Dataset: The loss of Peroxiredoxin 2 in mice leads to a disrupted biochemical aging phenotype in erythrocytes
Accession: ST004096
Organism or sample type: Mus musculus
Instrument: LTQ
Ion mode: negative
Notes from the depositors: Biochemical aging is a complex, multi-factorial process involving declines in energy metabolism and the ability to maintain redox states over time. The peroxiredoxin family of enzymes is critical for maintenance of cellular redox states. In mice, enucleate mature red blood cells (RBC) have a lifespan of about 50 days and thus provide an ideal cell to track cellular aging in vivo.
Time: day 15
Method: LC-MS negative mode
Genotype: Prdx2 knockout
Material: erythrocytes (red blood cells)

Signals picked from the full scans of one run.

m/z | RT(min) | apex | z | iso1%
586.2 | 4.69 | 1.7e3 | - | -
306.4 | 4.69 | 1.7e3 | - | -
304.5 | 4.69 | 1.5e3 | - | -
566.1 | 4.69 | 1.5e3 | - | -
442.1 | 4.69 | 1.5e3 | - | -
315.3 | 4.70 | 4.3e3 | - | -
329.4 | 4.70 | 4.2e3 | - | -
365.3 | 4.70 | 2.9e3 | - | -
342.6 | 4.70 | 2.4e3 | - | -
461.6 | 4.70 | 2.2e3 | - | -
416.2 | 4.70 | 2.0e3 | - | -
379.1 | 4.70 | 1.7e3 | - | -
274.4 | 4.70 | 1.6e3 | - | -
301.9 | 4.70 | 1.6e3 | - | -
639.7 | 4.70 | 1.4e3 | - | -
330.7 | 4.70 | 7.9e3 | - | -
524.2 | 4.70 | 6.4e3 | - | -
370.9 | 4.70 | 3.4e3 | - | -
325.2 | 4.70 | 3.2e3 | - | -
504.1 | 4.70 | 2.5e3 | - | -
575.7 | 4.70 | 1.7e3 | - | -
472.9 | 4.70 | 1.6e3 | - | -
410.9 | 4.70 | 1.5e3 | - | -
726.6 | 4.70 | 1.4e3 | - | -
420.9 | 4.71 | 1.6e3 | - | -
577.2 | 4.71 | 1.6e3 | - | -
343.4 | 4.71 | 1.5e3 | - | -
641.5 | 4.71 | 1.4e3 | - | -
596.2 | 4.71 | 1.4e3 | - | -
405.8 | 4.71 | 1.4e3 | - | -
531.7 | 4.72 | 3.3e3 | 1 | 31
501.6 | 4.72 | 2.7e3 | - | -
434.6 | 4.72 | 2.4e3 | - | -
375.3 | 4.72 | 1.9e3 | - | -
612.8 | 4.72 | 1.6e3 | - | -
650.5 | 4.72 | 1.3e3 | - | -
222.1 | 4.73 | 2.6e3 | - | -
373.5 | 4.73 | 2.6e3 | - | -
351.2 | 4.73 | 2.6e3 | - | -
344.8 | 4.73 | 2.3e3 | - | -
591.9 | 4.73 | 2.1e3 | - | -
454.4 | 4.73 | 2.1e3 | - | -
522.4 | 4.73 | 2.0e3 | - | -
345.7 | 4.73 | 2.0e3 | - | -
378.5 | 4.73 | 1.8e3 | - | -
436.0 | 4.73 | 1.8e3 | - | -
368.4 | 4.73 | 1.7e3 | - | -
423.7 | 4.73 | 1.6e3 | - | -
372.6 | 4.73 | 4.0e3 | - | -
341.1 | 4.73 | 3.7e3 | - | -
429.7 | 4.73 | 3.0e3 | - | -
357.3 | 4.73 | 2.8e3 | - | -
345.3 | 4.73 | 2.5e3 | - | -
358.2 | 4.73 | 1.8e3 | - | -
433.9 | 4.73 | 1.5e3 | - | -
505.2 | 4.73 | 1.4e3 | - | -
288.4 | 4.74 | 2.7e3 | - | -
637.6 | 4.74 | 1.7e3 | - | -
385.8 | 4.74 | 1.4e3 | - | -
468.6 | 4.74 | 1.4e3 | - | -
403.9 | 4.74 | 1.3e3 | - | -
344.0 | 4.75 | 1.9e3 | - | -
562.0 | 4.75 | 1.5e3 | - | -
611.6 | 4.75 | 1.4e3 | - | -
476.6 | 4.76 | 2.8e3 | - | -
456.4 | 4.76 | 2.0e3 | - | -
498.9 | 4.76 | 1.9e3 | - | -
374.2 | 4.76 | 1.7e3 | - | -
613.6 | 4.76 | 1.7e3 | - | -
495.6 | 4.76 | 1.4e3 | - | -
122.3 | 4.76 | 1.4e4 | - | -
440.6 | 4.76 | 5.5e3 | - | -
396.6 | 4.76 | 2.7e3 | - | -
462.4 | 4.76 | 2.3e3 | - | -
471.8 | 4.76 | 2.2e3 | - | -
549.5 | 4.76 | 1.5e3 | - | -
640.6 | 4.76 | 1.4e3 | - | -
467.6 | 4.76 | 1.4e3 | - | -
437.7 | 4.76 | 1.4e3 | - | -
581.9 | 4.77 | 2.7e3 | - | -
623.4 | 4.77 | 2.1e3 | - | -
415.3 | 4.77 | 1.8e3 | - | -
517.1 | 4.77 | 1.8e3 | - | -
377.4 | 4.77 | 1.7e3 | - | -
379.5 | 4.77 | 1.6e3 | - | -
403.2 | 4.77 | 1.6e3 | - | -
329.1 | 4.78 | 4.4e3 | - | -
156.3 | 4.78 | 3.5e3 | - | -
484.8 | 4.78 | 2.6e3 | - | -
439.2 | 4.78 | 2.4e3 | - | -
401.8 | 4.78 | 2.1e3 | - | -
304.2 | 4.78 | 1.7e3 | - | -
369.8 | 4.78 | 1.6e3 | - | -
573.9 | 4.78 | 1.6e3 | - | -
444.4 | 4.78 | 1.5e3 | - | -
514.4 | 4.78 | 1.5e3 | - | -
834.3 | 4.78 | 1.4e3 | - | -
260.2 | 4.78 | 1.4e3 | - | -
463.6 | 4.78 | 1.4e3 | - | -
418.7 | 4.79 | 3.5e3 | - | -
309.3 | 4.79 | 3.3e3 | - | -
502.5 | 4.79 | 2.6e3 | - | -
395.7 | 4.79 | 2.6e3 | - | -
275.1 | 4.79 | 2.1e3 | - | -
366.3 | 4.79 | 1.8e3 | - | -
405.1 | 4.79 | 1.8e3 | - | -
626.4 | 4.79 | 1.7e3 | - | -
632.0 | 4.79 | 1.6e3 | - | -
511.4 | 4.79 | 1.6e3 | - | -
454.9 | 4.79 | 1.4e3 | - | -
426.3 | 4.79 | 4.3e3 | - | -
296.3 | 4.79 | 2.9e3 | - | -
427.3 | 4.79 | 2.5e3 | - | -
371.9 | 4.79 | 2.2e3 | - | -
359.1 | 4.79 | 2.0e3 | - | -
443.4 | 4.79 | 1.9e3 | - | -
544.1 | 4.79 | 1.8e3 | - | -
678.8 | 4.79 | 1.7e3 | - | -
665.9 | 4.79 | 1.4e3 | - | -
486.3 | 4.80 | 3.3e3 | - | -
140.2 | 4.80 | 3.2e3 | - | -
454.1 | 4.80 | 2.2e3 | - | -
407.7 | 4.80 | 2.0e3 | - | -
447.7 | 4.80 | 1.6e3 | - | -
342.3 | 4.80 | 1.6e3 | - | -
859.0 | 4.80 | 1.5e3 | - | -
489.8 | 4.80 | 1.4e3 | - | -
478.8 | 4.80 | 1.4e3 | - | -
474.0 | 4.80 | 1.3e3 | - | -
343.0 | 4.81 | 2.5e3 | - | -
395.2 | 4.81 | 1.9e3 | - | -
410.3 | 4.81 | 1.8e3 | - | -
471.4 | 4.81 | 1.7e3 | - | -
341.4 | 4.81 | 1.7e3 | - | -
524.8 | 4.81 | 1.6e3 | - | -
465.6 | 4.81 | 1.5e3 | - | -
349.6 | 4.81 | 1.4e3 | - | -
856.9 | 4.81 | 1.4e3 | - | -
380.0 | 4.82 | 5.3e3 | - | -
441.7 | 4.82 | 3.7e3 | - | -
398.6 | 4.82 | 2.6e3 | - | -
872.9 | 4.82 | 2.0e3 | - | -
490.7 | 4.82 | 2.0e3 | - | -
587.0 | 4.82 | 1.7e3 | - | -
383.1 | 4.82 | 1.5e3 | - | -
522.0 | 4.82 | 1.3e3 | - | -
385.2 | 4.82 | 2.8e3 | - | -
462.5 | 4.82 | 2.4e3 | - | -
378.9 | 4.82 | 1.7e3 | - | -
501.0 | 4.82 | 1.7e3 | - | -
443.8 | 4.82 | 1.6e3 | - | -
483.6 | 4.82 | 1.4e3 | - | -
299.3 | 4.83 | 1.6e4 | 1 | 30
315.3 | 4.83 | 1.4e4 | - | -
334.6 | 4.83 | 8.3e3 | - | -
329.5 | 4.83 | 3.8e3 | - | -
353.4 | 4.83 | 2.7e3 | - | -
414.0 | 4.83 | 2.3e3 | - | -
310.2 | 4.83 | 2.2e3 | - | -
475.8 | 4.83 | 1.7e3 | - | -
438.8 | 4.83 | 1.5e3 | - | -
325.0 | 4.84 | 3.6e3 | - | -
344.0 | 4.84 | 2.7e3 | - | -
392.6 | 4.84 | 2.7e3 | - | -
400.3 | 4.84 | 2.4e3 | - | -
691.3 | 4.84 | 2.3e3 | - | -
670.9 | 4.84 | 2.2e3 | - | -
409.7 | 4.84 | 2.2e3 | - | -
583.7 | 4.84 | 2.2e3 | - | -
481.4 | 4.84 | 2.1e3 | - | -
407.0 | 4.84 | 2.1e3 | - | -
421.7 | 4.84 | 1.9e3 | - | -
409.0 | 4.84 | 1.9e3 | - | -
446.6 | 4.84 | 1.9e3 | - | -
725.4 | 4.84 | 1.6e3 | - | -
485.7 | 4.84 | 1.5e3 | - | -
359.6 | 4.84 | 1.4e3 | - | -
274.9 | 4.85 | 3.8e3 | - | -
389.0 | 4.85 | 2.8e3 | - | -
373.8 | 4.85 | 2.6e3 | - | -
414.9 | 4.85 | 1.9e3 | - | -
699.2 | 4.85 | 1.5e3 | - | -
522.9 | 4.85 | 1.5e3 | - | -
646.2 | 4.85 | 1.5e3 | - | -
672.4 | 4.85 | 1.4e3 | - | -
390.8 | 4.85 | 1.4e3 | - | -
560.5 | 4.85 | 1.4e3 | - | -
266.4 | 4.85 | 7.4e3 | - | -
267.2 | 4.85 | 3.9e3 | - | -
288.9 | 4.85 | 2.4e3 | - | -
695.4 | 4.85 | 2.0e3 | - | -
449.8 | 4.85 | 1.7e3 | - | -
586.4 | 4.85 | 1.6e3 | - | -
490.2 | 4.85 | 1.5e3 | - | -
675.7 | 4.85 | 1.5e3 | - | -
663.9 | 4.85 | 1.4e3 | - | -
345.5 | 4.86 | 1.2e4 | - | -
344.5 | 4.86 | 1.0e4 | - | -
238.2 | 4.86 | 7.5e3 | - | -
342.5 | 4.86 | 6.7e3 | - | -
272.5 | 4.86 | 3.4e3 | - | -
337.3 | 4.86 | 2.2e3 | - | -
435.4 | 4.86 | 2.1e3 | - | -
639.7 | 4.86 | 2.0e3 | - | -
508.1 | 4.86 | 1.8e3 | - | -
602.6 | 4.86 | 1.7e3 | - | -
584.6 | 4.86 | 1.7e3 | - | -
576.8 | 4.86 | 1.7e3 | - | -
564.7 | 4.86 | 1.4e3 | - | -
535.7 | 4.86 | 1.4e3 | - | -
338.4 | 4.87 | 4.0e3 | - | -
292.6 | 4.87 | 3.4e3 | - | -
396.4 | 4.87 | 2.8e3 | - | -
582.4 | 4.87 | 2.5e3 | - | -
506.9 | 4.87 | 2.3e3 | - | -
750.6 | 4.87 | 1.9e3 | - | -
458.5 | 4.87 | 1.8e3 | - | -
852.4 | 4.87 | 1.7e3 | - | -
444.9 | 4.87 | 1.6e3 | - | -
573.3 | 4.87 | 1.6e3 | - | -
473.0 | 4.87 | 1.6e3 | - | -
429.4 | 4.87 | 1.6e3 | - | -
556.9 | 4.87 | 1.5e3 | - | -
572.4 | 4.87 | 1.4e3 | - | -
336.3 | 4.87 | 1.4e3 | - | -
491.7 | 4.87 | 1.4e3 | - | -
333.6 | 4.88 | 5.0e3 | - | -
312.4 | 4.88 | 4.5e3 | - | -
374.4 | 4.88 | 3.0e3 | - | -
454.5 | 4.88 | 2.9e3 | - | -
612.9 | 4.88 | 2.3e3 | - | -
348.4 | 4.88 | 2.2e3 | - | -
450.9 | 4.88 | 2.1e3 | - | -
323.3 | 4.88 | 2.1e3 | - | -
347.1 | 4.88 | 1.9e3 | - | -
357.8 | 4.88 | 1.9e3 | - | -
431.6 | 4.88 | 1.6e3 | - | -
543.2 | 4.88 | 1.6e3 | - | -
516.3 | 4.88 | 4.3e3 | - | -
386.8 | 4.88 | 4.1e3 | - | -
419.7 | 4.88 | 2.8e3 | - | -
467.5 | 4.88 | 2.2e3 | - | -
413.1 | 4.88 | 2.1e3 | - | -
275.1 | 4.88 | 2.0e3 | - | -
352.4 | 4.88 | 2.0e3 | - | -
661.5 | 4.88 | 1.8e3 | - | -
385.7 | 4.88 | 1.7e3 | - | -
521.5 | 4.88 | 1.7e3 | - | -
861.0 | 4.88 | 1.5e3 | - | -
387.5 | 4.89 | 2.7e3 | - | -
542.2 | 4.89 | 2.1e3 | - | -
668.2 | 4.89 | 1.4e3 | - | -
544.3 | 4.89 | 1.3e3 | - | -
392.4 | 4.90 | 2.8e3 | - | -
391.0 | 4.90 | 2.5e3 | - | -
350.4 | 4.90 | 2.4e3 | - | -
612.5 | 4.90 | 1.8e3 | - | -
832.0 | 4.90 | 1.5e3 | - | -
428.4 | 4.90 | 1.4e3 | - | -
455.5 | 4.90 | 1.4e3 | - | -
736.2 | 4.90 | 1.4e3 | - | -
548.8 | 4.90 | 1.3e3 | - | -
373.3 | 4.91 | 3.9e3 | - | -
224.2 | 4.91 | 2.4e3 | - | -
604.4 | 4.91 | 2.1e3 | - | -
324.3 | 4.91 | 2.1e3 | - | -
520.5 | 4.91 | 1.9e3 | - | -
564.3 | 4.91 | 1.6e3 | - | -
625.4 | 4.91 | 1.3e3 | - | -
407.9 | 4.91 | 4.5e3 | - | -
234.1 | 4.91 | 4.5e3 | - | -
343.8 | 4.91 | 4.2e3 | - | -
482.4 | 4.91 | 3.9e3 | - | -
439.8 | 4.91 | 3.5e3 | - | -
413.5 | 4.91 | 3.3e3 | - | -
477.3 | 4.91 | 3.0e3 | - | -
455.9 | 4.91 | 2.9e3 | - | -
398.2 | 4.91 | 2.8e3 | - | -
461.7 | 4.91 | 2.3e3 | - | -
460.5 | 4.91 | 2.2e3 | - | -
436.8 | 4.91 | 2.0e3 | - | -
471.6 | 4.91 | 1.9e3 | - | -
643.1 | 4.91 | 1.6e3 | - | -
584.2 | 4.91 | 1.6e3 | - | -
618.5 | 4.91 | 1.5e3 | - | -
360.5 | 4.91 | 1.5e3 | - | -
242.4 | 4.92 | 1.2e4 | - | -
210.1 | 4.92 | 9.1e3 | - | -
400.6 | 4.92 | 8.3e3 | 1 | 28
685.4 | 4.92 | 7.1e3 | - | -
202.2 | 4.92 | 4.7e3 | - | -
420.6 | 4.92 | 4.5e3 | - | -
328.3 | 4.92 | 4.2e3 | - | -
323.5 | 4.92 | 4.0e3 | - | -
142.2 | 4.92 | 3.4e3 | - | -
296.3 | 4.92 | 3.4e3 | - | -
498.8 | 4.92 | 3.2e3 | - | -
839.2 | 4.92 | 3.2e3 | - | -
374.8 | 4.92 | 3.1e3 | - | -
553.0 | 4.92 | 2.9e3 | - | -
412.6 | 4.92 | 2.6e3 | - | -
479.4 | 4.92 | 2.6e3 | - | -
289.2 | 4.92 | 2.4e3 | - | -
453.8 | 4.92 | 2.3e3 | - | -
496.0 | 4.92 | 2.3e3 | - | -
581.2 | 4.92 | 2.0e3 | - | -
466.2 | 4.92 | 2.0e3 | - | -
794.4 | 4.92 | 1.9e3 | - | -
248.0 | 4.92 | 1.8e3 | - | -
744.4 | 4.92 | 1.7e3 | - | -
500.7 | 4.92 | 1.6e3 | - | -
848.1 | 4.92 | 1.6e3 | 1 | 80
716.3 | 4.92 | 1.5e3 | - | -
798.3 | 4.92 | 1.4e3 | - | -
422.2 | 4.92 | 1.4e3 | - | -
494.0 | 4.92 | 1.3e3 | - | -
252.0 | 4.92 | 8.3e3 | - | -
448.5 | 4.92 | 5.8e3 | - | -
268.4 | 4.92 | 5.4e3 | - | -
384.9 | 4.92 | 5.4e3 | - | -
233.2 | 4.92 | 5.4e3 | - | -
561.5 | 4.92 | 5.1e3 | - | -
434.7 | 4.92 | 4.8e3 | - | -
350.9 | 4.92 | 4.4e3 | - | -
417.5 | 4.92 | 4.2e3 | - | -
392.8 | 4.92 | 3.8e3 | - | -
365.0 | 4.92 | 3.7e3 | - | -
349.1 | 4.92 | 3.7e3 | - | -
216.3 | 4.92 | 3.6e3 | - | -
534.6 | 4.92 | 3.4e3 | - | -
607.8 | 4.92 | 3.2e3 | - | -
332.4 | 4.92 | 3.2e3 | - | -
820.1 | 4.92 | 2.8e3 | - | -
484.6 | 4.92 | 2.8e3 | - | -
640.5 | 4.92 | 2.7e3 | 1 | 60
538.3 | 4.92 | 2.5e3 | - | -
307.3 | 4.92 | 2.4e3 | - | -
594.6 | 4.92 | 2.2e3 | - | -
861.5 | 4.92 | 2.1e3 | - | -
396.9 | 4.92 | 2.0e3 | - | -
489.0 | 4.92 | 1.8e3 | - | -
651.2 | 4.92 | 1.8e3 | - | -
606.6 | 4.92 | 1.7e3 | - | -
592.4 | 4.92 | 1.6e3 | - | -
622.0 | 4.92 | 1.6e3 | - | -
611.4 | 4.92 | 1.6e3 | - | -
266.4 | 4.93 | 9.0e3 | - | -
302.1 | 4.93 | 5.7e3 | - | -
118.2 | 4.93 | 5.2e3 | - | -
509.6 | 4.93 | 3.7e3 | - | -
392.1 | 4.93 | 3.7e3 | - | -
416.6 | 4.93 | 3.4e3 | - | -
354.3 | 4.93 | 2.9e3 | - | -
449.0 | 4.93 | 2.8e3 | - | -
369.2 | 4.93 | 2.7e3 | - | -
577.8 | 4.93 | 2.3e3 | - | -
630.0 | 4.93 | 2.2e3 | 1 | 65
862.1 | 4.93 | 2.2e3 | - | -
329.9 | 4.93 | 1.9e3 | - | -
579.0 | 4.93 | 1.8e3 | - | -
623.3 | 4.93 | 1.8e3 | - | -
629.1 | 4.93 | 1.7e3 | - | -
547.5 | 4.93 | 1.5e3 | - | -
376.2 | 4.94 | 1.2e4 | 1 | 34
372.7 | 4.94 | 6.7e3 | - | -
160.2 | 4.94 | 3.5e3 | - | -
379.0 | 4.94 | 3.5e3 | - | -
403.4 | 4.94 | 3.3e3 | - | -
854.3 | 4.94 | 2.9e3 | - | -
515.2 | 4.94 | 2.9e3 | - | -
876.3 | 4.94 | 2.4e3 | - | -
430.5 | 4.94 | 2.3e3 | - | -
492.0 | 4.94 | 1.7e3 | - | -
414.7 | 4.95 | 3.5e3 | - | -
388.7 | 4.95 | 2.9e3 | 1 | 33
411.4 | 4.95 | 2.1e3 | - | -
645.6 | 4.95 | 1.7e3 | - | -
589.2 | 4.95 | 1.7e3 | - | -
366.1 | 4.95 | 1.7e3 | - | -
438.2 | 4.95 | 1.4e3 | - | -
285.2 | 4.95 | 6.3e3 | - | -
288.1 | 4.95 | 3.2e3 | - | -
337.5 | 4.95 | 2.9e3 | - | -
357.9 | 4.95 | 2.3e3 | - | -
517.4 | 4.95 | 1.7e3 | - | -
492.6 | 4.95 | 1.4e3 | - | -
360.2 | 4.96 | 1.3e4 | - | -
342.6 | 4.96 | 5.3e3 | - | -
593.9 | 4.96 | 3.4e3 | - | -
570.4 | 4.96 | 3.3e3 | - | -
286.3 | 4.96 | 3.2e3 | - | -
367.6 | 4.96 | 2.9e3 | - | -
444.0 | 4.96 | 2.6e3 | - | -
292.2 | 4.96 | 2.5e3 | - | -
399.8 | 4.96 | 1.9e3 | - | -
902.2 | 4.96 | 1.4e3 | - | -
311.2 | 4.97 | 1.1e4 | - | -
408.9 | 4.97 | 2.4e3 | - | -
268.3 | 4.97 | 2.4e3 | - | -
464.1 | 4.97 | 2.0e3 | - | -
